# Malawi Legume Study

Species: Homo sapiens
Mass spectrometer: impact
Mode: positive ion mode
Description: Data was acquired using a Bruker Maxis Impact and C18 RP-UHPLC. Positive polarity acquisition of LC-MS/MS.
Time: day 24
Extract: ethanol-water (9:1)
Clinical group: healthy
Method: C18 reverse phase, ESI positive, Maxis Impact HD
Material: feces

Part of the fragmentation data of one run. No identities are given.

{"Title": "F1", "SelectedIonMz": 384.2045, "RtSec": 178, "ms2": [[136.075,10.7],[177.040,10.7],[201.123,16.3],[220.130,37.7],[230.112,10.7],[237.162,69.4],[238.161,20.2],[245.293,18.1],[259.116,13.1],[260.128,100.0],[261.135,16.3],[263.095,12.8],[291.869,11.9],[384.201,58.4]]}

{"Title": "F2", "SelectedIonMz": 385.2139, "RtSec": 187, "ms2": [[124.075,5.9],[149.062,17.2],[220.135,32.6],[221.142,5.5],[237.161,29.4],[238.162,5.7],[246.166,6.1],[263.158,5.0],[311.143,5.4],[312.870,5.6],[315.188,5.0],[332.976,5.5],[383.227,5.7],[385.216,100.0]]}

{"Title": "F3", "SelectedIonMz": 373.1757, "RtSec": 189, "ms2": [[124.073,16.5],[150.054,11.0],[204.066,34.5],[205.066,9.9],[206.073,10.1],[220.131,10.7],[227.043,11.0],[291.175,9.9],[348.003,11.0],[348.999,31.3],[357.966,11.9],[362.080,14.2],[371.155,15.1],[373.175,100.0]]}

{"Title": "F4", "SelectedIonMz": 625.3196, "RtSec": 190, "ms2": [[245.937,4.1],[393.973,5.7],[477.989,4.5],[540.006,13.6],[558.017,4.5],[622.029,100.0],[623.031,25.3]]}

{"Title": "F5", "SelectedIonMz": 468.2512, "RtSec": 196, "ms2": [[211.124,8.5],[212.132,6.7],[225.139,7.4],[269.130,7.4],[270.136,6.8],[271.144,7.4],[283.145,3.8],[285.160,24.5],[286.167,8.2],[343.166,14.4],[344.174,83.7],[345.177,25.5],[447.098,6.2],[468.249,100.0]]}

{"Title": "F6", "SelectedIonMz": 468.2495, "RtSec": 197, "ms2": [[211.125,11.5],[212.131,8.2],[225.140,6.5],[269.129,5.4],[270.136,4.7],[271.142,3.0],[285.160,21.4],[286.162,4.3],[343.167,13.0],[344.173,72.8],[345.177,17.0],[346.180,3.2],[468.251,100.0]]}

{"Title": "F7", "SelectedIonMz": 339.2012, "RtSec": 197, "ms2": [[124.077,12.0],[125.084,10.1],[126.092,4.5],[166.090,10.7],[168.105,5.2],[217.072,5.5],[222.036,5.9],[239.046,4.6],[296.994,6.8],[330.197,10.5],[331.190,5.7],[337.066,9.4],[337.103,37.8],[339.204,100.0]]}

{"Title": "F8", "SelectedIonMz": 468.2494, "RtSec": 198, "ms2": [[211.124,7.8],[212.128,3.4],[225.140,6.2],[226.147,3.5],[269.130,4.0],[270.138,4.9],[271.145,6.3],[283.144,3.2],[285.161,23.3],[286.164,5.4],[343.167,13.7],[344.174,62.6],[345.177,15.9],[468.250,100.0]]}

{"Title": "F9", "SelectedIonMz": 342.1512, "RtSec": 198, "ms2": [[147.067,14.2],[166.089,7.5],[202.083,7.7],[217.071,94.5],[218.079,20.2],[221.233,7.4],[223.107,7.5],[250.952,7.0],[270.073,6.5],[290.894,9.1],[332.144,10.2],[338.088,7.4],[339.705,11.2],[342.150,100.0]]}

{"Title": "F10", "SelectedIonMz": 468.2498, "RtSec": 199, "ms2": [[211.123,8.1],[212.132,5.3],[225.139,5.4],[269.132,6.0],[270.137,5.6],[271.143,4.7],[283.144,4.4],[285.161,27.7],[286.164,4.2],[343.166,18.9],[344.174,77.5],[345.176,15.2],[468.250,100.0]]}

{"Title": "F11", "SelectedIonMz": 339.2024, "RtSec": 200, "ms2": [[110.058,5.5],[124.076,7.8],[125.084,5.6],[126.091,13.6],[166.084,10.2],[217.071,9.5],[237.136,4.3],[277.163,5.4],[330.198,8.0],[330.705,7.8],[331.209,5.3],[337.106,31.3],[337.173,6.9],[339.206,100.0]]}

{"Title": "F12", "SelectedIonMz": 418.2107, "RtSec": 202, "ms2": [[86.097,14.4],[124.080,19.5],[220.100,13.0],[236.137,11.9],[249.140,22.2],[279.124,15.7],[294.136,85.4],[295.140,34.7],[339.214,13.0],[346.234,14.4],[348.194,11.9],[359.086,13.3],[399.141,12.7],[418.217,100.0]]}

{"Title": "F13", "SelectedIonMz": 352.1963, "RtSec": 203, "ms2": [[89.109,4.9],[124.079,13.4],[125.084,6.4],[136.076,15.3],[139.978,6.2],[164.072,80.7],[182.083,100.0],[183.093,10.4],[206.093,6.2],[208.111,8.5],[233.085,4.9],[264.105,5.4],[301.017,5.2],[335.863,5.4]]}

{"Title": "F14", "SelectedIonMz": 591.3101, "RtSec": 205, "ms2": [[164.071,7.9],[323.096,7.3],[342.183,10.7],[343.165,100.0],[344.169,17.4],[345.177,6.4],[466.233,7.1],[467.243,6.5],[499.813,6.5],[531.019,6.1],[555.787,6.5],[569.000,6.8],[589.305,11.5],[591.315,49.4]]}

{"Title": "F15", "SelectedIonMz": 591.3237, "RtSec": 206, "ms2": [[175.041,6.6],[282.127,6.9],[307.886,6.8],[342.198,7.7],[343.168,100.0],[344.175,25.0],[345.165,7.7],[430.971,7.7],[444.441,6.9],[459.761,6.6],[465.133,7.5],[589.299,6.6],[589.771,7.9],[591.320,94.5]]}

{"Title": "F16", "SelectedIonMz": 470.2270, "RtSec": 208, "ms2": [[197.108,4.4],[211.125,12.2],[212.134,11.3],[225.140,6.9],[270.137,7.5],[271.142,10.1],[283.149,4.8],[285.161,37.8],[286.162,8.5],[343.168,23.1],[344.174,97.9],[345.154,8.4],[345.178,17.8],[468.249,100.0]]}

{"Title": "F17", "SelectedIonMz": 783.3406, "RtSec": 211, "ms2": [[148.080,21.9],[149.063,10.9],[166.088,100.0],[273.161,29.8],[291.171,33.1],[292.180,13.4],[357.151,15.5],[382.010,11.5],[449.116,14.3],[482.225,13.7],[540.353,11.2],[555.699,12.5],[607.322,59.3],[779.551,11.2]]}

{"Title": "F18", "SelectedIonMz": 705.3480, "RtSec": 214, "ms2": [[162.091,11.2],[180.102,11.4],[250.105,12.4],[343.168,14.4],[369.175,10.7],[385.174,12.4],[411.200,24.1],[455.194,12.2],[457.205,22.9],[562.247,11.4],[580.264,27.7],[643.995,15.8],[700.441,11.9],[705.354,100.0]]}

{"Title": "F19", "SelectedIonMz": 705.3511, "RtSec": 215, "ms2": [[162.093,21.1],[206.084,18.5],[220.095,8.1],[248.111,8.0],[344.172,8.3],[385.178,10.9],[458.190,9.7],[520.243,9.9],[524.231,8.1],[562.254,11.7],[580.264,23.7],[581.285,11.1],[644.017,14.1],[705.351,100.0]]}

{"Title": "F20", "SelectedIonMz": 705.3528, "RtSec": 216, "ms2": [[235.119,9.8],[314.162,12.3],[343.158,10.8],[344.172,10.3],[413.160,9.8],[455.181,10.8],[457.200,14.2],[562.249,9.3],[580.263,41.5],[581.266,17.7],[592.324,12.5],[625.679,9.3],[644.010,23.8],[705.350,100.0]]}

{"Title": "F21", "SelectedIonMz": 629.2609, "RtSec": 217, "ms2": [[301.162,20.0],[302.161,17.4],[315.138,19.7],[343.165,39.4],[383.124,18.7],[399.122,62.6],[400.127,26.6],[401.138,18.7],[457.117,16.1],[506.195,44.6],[591.315,19.0],[622.032,20.7],[626.333,17.1],[629.263,100.0]]}

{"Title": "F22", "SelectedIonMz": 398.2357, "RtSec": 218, "ms2": [[124.076,21.1],[125.080,31.2],[136.077,17.8],[140.107,15.1],[157.132,37.9],[160.076,18.5],[166.088,100.0],[247.122,14.8],[291.173,24.8],[315.146,16.1],[324.143,27.2],[326.698,12.8],[331.224,13.1],[373.177,14.4]]}

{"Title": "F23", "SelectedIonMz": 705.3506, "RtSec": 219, "ms2": [[180.104,10.3],[192.100,14.8],[275.118,10.8],[301.161,9.4],[343.169,13.7],[453.149,9.6],[457.192,12.1],[562.250,12.6],[580.217,19.5],[580.264,32.1],[581.269,13.7],[643.993,15.9],[703.412,10.8],[705.353,100.0]]}

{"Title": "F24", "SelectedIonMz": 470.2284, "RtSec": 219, "ms2": [[211.124,8.9],[267.114,5.7],[269.128,6.9],[271.145,7.1],[285.160,10.1],[324.147,6.3],[327.135,6.1],[343.165,10.4],[344.173,37.1],[345.145,100.0],[346.150,33.1],[468.248,45.0],[468.299,5.5],[470.230,55.3]]}

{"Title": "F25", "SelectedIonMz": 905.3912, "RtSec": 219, "ms2": [[131.088,7.7],[225.048,8.2],[448.182,8.2],[501.225,8.2],[545.375,10.7],[591.857,8.0],[619.762,8.5],[669.255,9.0],[694.326,8.7],[732.953,8.0],[813.303,8.0],[866.334,12.4],[902.241,8.0],[905.399,100.0]]}

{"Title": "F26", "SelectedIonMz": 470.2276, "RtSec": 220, "ms2": [[166.091,6.7],[211.122,12.7],[225.123,9.1],[271.137,8.3],[285.125,9.2],[285.158,31.5],[336.121,6.9],[343.169,7.7],[344.178,45.4],[345.147,100.0],[346.149,37.9],[468.250,71.9],[468.312,7.6],[470.234,52.5]]}

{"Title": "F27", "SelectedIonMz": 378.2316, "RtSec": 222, "ms2": [[84.081,19.1],[124.075,27.8],[166.088,74.4],[269.096,14.8],[269.880,15.1],[271.145,91.1],[272.143,18.2],[291.170,45.4],[313.684,16.1],[331.216,16.7],[345.178,14.8],[346.155,15.4],[360.126,14.5],[378.229,100.0]]}

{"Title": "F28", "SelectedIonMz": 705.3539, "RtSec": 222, "ms2": [[206.083,25.7],[220.102,20.5],[329.997,13.8],[343.164,15.6],[373.188,11.3],[411.220,11.6],[457.196,19.9],[491.798,11.3],[520.257,12.2],[552.577,13.1],[580.263,43.4],[581.256,18.3],[644.012,33.3],[705.350,100.0]]}

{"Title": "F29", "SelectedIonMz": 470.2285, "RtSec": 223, "ms2": [[166.088,7.9],[211.124,14.1],[213.104,7.2],[225.139,8.6],[270.141,7.7],[285.164,28.5],[286.166,10.6],[343.168,10.7],[344.172,44.1],[345.144,100.0],[346.149,31.0],[467.239,9.6],[468.245,48.6],[470.234,30.6]]}

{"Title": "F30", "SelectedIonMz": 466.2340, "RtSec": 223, "ms2": [[180.100,17.4],[211.122,13.3],[285.164,61.4],[299.134,55.2],[301.153,12.7],[328.121,18.0],[334.188,13.0],[343.162,53.4],[344.171,100.0],[345.144,95.3],[345.175,26.9],[441.011,15.9],[464.217,13.6],[466.235,89.1]]}

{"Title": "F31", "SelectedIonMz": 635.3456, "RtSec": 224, "ms2": [[299.141,16.7],[302.157,18.0],[346.190,19.3],[357.145,20.9],[358.155,19.0],[387.189,83.0],[388.196,35.4],[464.219,32.5],[465.223,71.7],[511.278,22.8],[512.270,35.4],[589.305,54.6],[590.298,27.0],[635.339,100.0]]}

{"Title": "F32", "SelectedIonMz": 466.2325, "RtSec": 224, "ms2": [[152.078,12.0],[166.084,13.8],[211.122,26.0],[225.131,12.7],[285.164,40.7],[286.163,16.0],[291.169,17.7],[299.139,46.8],[300.147,10.5],[333.187,10.5],[338.120,17.9],[344.173,77.2],[345.147,42.2],[466.236,100.0]]}

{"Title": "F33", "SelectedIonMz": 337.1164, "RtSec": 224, "ms2": [[124.074,14.6],[125.083,12.2],[126.091,13.9],[166.088,11.5],[225.120,9.0],[237.092,7.8],[269.951,8.1],[296.928,11.2],[299.710,8.3],[303.906,8.1],[315.139,30.7],[324.143,100.0],[327.138,11.7],[329.685,12.0]]}

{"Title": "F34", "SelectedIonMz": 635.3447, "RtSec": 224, "ms2": [[343.169,15.7],[357.149,14.4],[358.169,18.2],[359.153,13.5],[387.193,96.7],[388.194,14.3],[464.214,24.1],[465.222,38.2],[466.227,14.8],[510.260,18.3],[511.267,25.0],[516.251,13.3],[589.294,48.9],[635.345,100.0]]}

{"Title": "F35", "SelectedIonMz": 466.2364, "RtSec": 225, "ms2": [[166.087,11.0],[175.126,11.3],[212.132,17.5],[258.155,16.3],[269.132,11.7],[283.148,11.7],[285.160,20.9],[299.145,37.2],[329.187,11.5],[344.174,66.4],[345.147,26.6],[345.177,20.1],[464.223,22.5],[466.239,100.0]]}

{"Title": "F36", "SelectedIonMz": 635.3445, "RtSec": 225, "ms2": [[239.117,7.5],[299.144,7.1],[358.154,14.8],[387.192,100.0],[388.200,11.6],[406.204,7.6],[464.221,11.9],[465.224,21.4],[466.226,13.6],[510.265,21.6],[511.266,33.5],[589.308,39.0],[590.314,19.2],[635.344,82.6]]}

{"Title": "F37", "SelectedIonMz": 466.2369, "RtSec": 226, "ms2": [[212.134,20.8],[255.162,10.4],[270.144,12.7],[271.145,10.9],[283.143,11.6],[285.162,35.9],[299.141,44.4],[314.098,10.0],[343.166,19.4],[344.175,66.2],[345.167,20.4],[396.179,12.7],[464.224,31.5],[466.230,100.0]]}

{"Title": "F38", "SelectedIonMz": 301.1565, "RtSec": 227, "ms2": [[112.008,8.2],[124.072,19.5],[126.092,10.5],[172.950,9.3],[173.064,8.2],[175.149,8.7],[213.135,12.2],[217.993,9.3],[228.110,8.7],[242.140,14.0],[256.166,9.6],[277.135,9.9],[299.108,8.5],[301.154,100.0]]}

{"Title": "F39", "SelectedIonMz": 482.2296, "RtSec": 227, "ms2": [[124.076,30.5],[166.089,30.8],[180.102,21.6],[190.094,17.4],[269.128,29.5],[271.148,27.5],[329.149,15.1],[331.159,15.4],[333.174,18.0],[358.143,43.6],[359.164,74.1],[360.169,18.4],[462.367,16.4],[482.229,100.0]]}

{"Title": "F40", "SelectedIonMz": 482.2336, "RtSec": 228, "ms2": [[124.076,17.3],[148.077,30.2],[152.072,24.3],[166.089,34.0],[180.101,25.5],[271.142,17.9],[273.165,17.0],[291.174,39.3],[299.139,34.3],[331.158,21.7],[358.157,52.2],[359.161,100.0],[360.168,21.4],[482.229,63.9]]}

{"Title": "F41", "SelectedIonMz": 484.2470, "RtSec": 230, "ms2": [[148.077,17.9],[150.092,11.9],[180.101,17.9],[271.142,21.0],[299.140,31.0],[303.166,17.5],[331.166,14.2],[355.166,12.8],[358.149,34.3],[359.161,100.0],[360.165,36.4],[481.252,12.6],[482.232,38.9],[484.242,31.7]]}

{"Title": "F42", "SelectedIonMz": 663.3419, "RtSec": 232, "ms2": [[164.074,14.0],[262.905,13.6],[343.172,41.5],[344.171,19.6],[383.158,14.0],[415.190,100.0],[416.199,15.6],[500.233,13.6],[538.268,15.3],[539.283,14.6],[623.032,14.3],[626.320,19.6],[661.321,42.5],[663.348,71.4]]}

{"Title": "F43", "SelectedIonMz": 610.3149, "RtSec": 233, "ms2": [[124.076,6.7],[164.074,7.1],[180.104,100.0],[181.106,9.9],[182.084,8.4],[253.135,6.2],[301.159,7.1],[303.170,52.0],[304.175,8.3],[365.149,6.5],[482.234,9.1],[484.245,15.3],[607.318,19.2],[608.321,8.6]]}

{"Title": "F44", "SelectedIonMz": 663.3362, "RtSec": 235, "ms2": [[180.107,11.5],[233.118,10.7],[302.032,10.1],[329.158,12.0],[329.186,14.1],[343.167,41.1],[344.166,12.5],[397.166,11.5],[415.188,100.0],[537.247,11.5],[539.270,10.1],[609.339,10.9],[631.116,10.7],[663.339,36.0]]}

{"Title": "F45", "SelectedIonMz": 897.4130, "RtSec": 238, "ms2": [[162.090,18.1],[180.105,12.9],[206.081,51.2],[208.093,25.1],[343.164,100.0],[344.163,16.4],[464.156,16.7],[466.239,19.9],[482.168,17.0],[591.216,14.9],[591.318,95.3],[592.328,51.5],[593.314,15.5],[607.253,21.4]]}

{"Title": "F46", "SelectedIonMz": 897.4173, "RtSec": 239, "ms2": [[162.096,25.7],[206.082,29.5],[343.164,100.0],[355.266,10.0],[384.344,11.2],[406.856,9.8],[464.172,11.2],[482.151,11.2],[591.321,75.2],[592.315,31.9],[593.328,10.5],[607.251,23.9],[608.256,12.1],[893.431,13.0]]}

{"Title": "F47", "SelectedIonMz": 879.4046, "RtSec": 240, "ms2": [[162.090,10.9],[206.084,63.0],[343.168,100.0],[343.250,10.5],[344.168,19.8],[464.160,17.8],[465.155,20.2],[468.246,9.7],[589.237,26.9],[590.254,8.9],[591.319,82.0],[592.325,30.3],[593.328,12.7],[623.169,10.1]]}

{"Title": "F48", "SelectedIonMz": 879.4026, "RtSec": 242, "ms2": [[162.090,12.3],[206.082,29.5],[207.087,14.6],[208.103,12.5],[343.165,100.0],[344.176,19.8],[404.195,20.4],[462.198,16.3],[464.148,30.8],[547.235,14.8],[589.244,27.1],[591.316,89.7],[592.316,29.7],[877.448,14.2]]}

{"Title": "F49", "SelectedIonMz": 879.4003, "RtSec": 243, "ms2": [[206.082,22.4],[343.165,100.0],[344.171,34.2],[404.198,16.9],[463.207,34.9],[464.152,61.4],[586.243,16.9],[587.295,68.8],[589.226,25.1],[590.275,21.0],[591.319,99.0],[592.319,24.1],[721.495,16.6],[877.463,43.0]]}

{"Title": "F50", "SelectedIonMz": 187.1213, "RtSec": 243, "ms2": [[118.945,14.4],[162.006,9.2],[164.025,7.2],[164.905,5.5],[167.965,5.5],[168.064,8.2],[170.015,9.6],[180.020,5.8],[181.937,9.2],[181.992,10.3],[187.121,100.0]]}

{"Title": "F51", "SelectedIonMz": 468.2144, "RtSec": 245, "ms2": [[207.090,9.1],[211.121,10.6],[269.129,10.2],[285.164,15.3],[286.166,15.9],[287.138,10.0],[299.138,10.4],[343.122,11.2],[343.167,10.0],[344.180,33.1],[345.178,15.5],[408.185,23.3],[466.208,20.1],[468.216,100.0]]}

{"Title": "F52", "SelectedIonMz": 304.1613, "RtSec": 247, "ms2": [[124.081,7.5],[148.076,100.0],[149.083,27.2],[166.086,12.6],[170.997,5.7],[180.105,10.1],[243.119,5.0],[243.151,7.8],[251.172,5.6],[265.136,4.8],[273.162,45.2],[275.162,5.6],[291.171,16.8],[292.170,7.2]]}

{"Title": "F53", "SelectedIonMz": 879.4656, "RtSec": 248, "ms2": [[86.096,12.0],[177.055,14.9],[343.169,22.6],[434.208,14.7],[448.236,11.8],[463.205,28.8],[506.233,18.1],[507.238,21.2],[587.296,12.9],[588.290,16.8],[631.312,100.0],[632.313,19.1],[877.441,18.7],[879.461,72.4]]}

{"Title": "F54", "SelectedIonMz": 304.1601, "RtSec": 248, "ms2": [[148.079,23.9],[174.091,9.3],[198.131,11.5],[199.137,8.9],[213.101,20.6],[215.127,13.5],[226.119,12.4],[227.117,9.8],[229.132,10.0],[230.150,11.1],[242.118,8.9],[243.150,100.0],[244.152,18.0],[285.155,10.2]]}

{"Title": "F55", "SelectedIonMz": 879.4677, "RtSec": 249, "ms2": [[343.168,10.5],[390.225,6.3],[434.210,16.2],[448.228,11.4],[463.215,6.8],[506.228,13.2],[507.233,14.3],[508.248,21.1],[509.248,8.6],[587.302,8.2],[631.311,64.7],[632.312,30.5],[877.482,6.1],[879.466,100.0]]}

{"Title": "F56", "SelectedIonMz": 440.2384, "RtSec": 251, "ms2": [[124.075,30.6],[125.085,14.1],[166.088,28.2],[174.092,14.7],[231.116,12.1],[256.954,14.1],[294.147,29.1],[326.885,15.6],[343.165,16.8],[347.017,11.5],[392.223,14.4],[414.187,12.6],[431.234,22.9],[440.238,100.0]]}

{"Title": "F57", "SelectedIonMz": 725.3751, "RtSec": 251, "ms2": [[162.092,18.7],[180.102,14.9],[208.097,100.0],[230.117,15.2],[292.119,15.5],[293.128,26.0],[301.154,25.3],[333.180,21.5],[334.205,16.1],[343.168,42.1],[344.163,18.7],[418.208,19.6],[713.773,14.9],[723.364,25.6]]}

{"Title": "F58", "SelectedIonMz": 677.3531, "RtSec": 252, "ms2": [[120.083,17.0],[301.157,18.2],[303.170,16.4],[321.158,14.3],[337.161,14.6],[395.163,43.5],[396.162,16.1],[397.177,100.0],[398.180,31.6],[520.232,21.6],[521.260,23.1],[645.335,86.9],[646.331,31.6],[647.328,14.3]]}

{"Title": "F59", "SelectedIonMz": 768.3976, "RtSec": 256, "ms2": [[188.066,14.1],[209.108,14.1],[291.065,12.5],[355.167,18.5],[466.242,14.1],[476.254,18.2],[498.756,13.5],[520.245,100.0],[524.243,13.1],[533.169,12.8],[550.227,13.8],[577.437,14.8],[643.313,15.1],[768.398,75.8]]}

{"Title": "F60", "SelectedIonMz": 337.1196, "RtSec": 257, "ms2": [[124.076,100.0],[125.081,50.9],[167.097,52.6],[180.135,50.9],[183.049,50.9],[214.914,70.2],[241.153,52.6],[255.016,52.6],[256.059,56.1],[270.144,64.9],[299.136,61.4],[318.137,57.9],[321.209,63.2],[335.177,54.4]]}
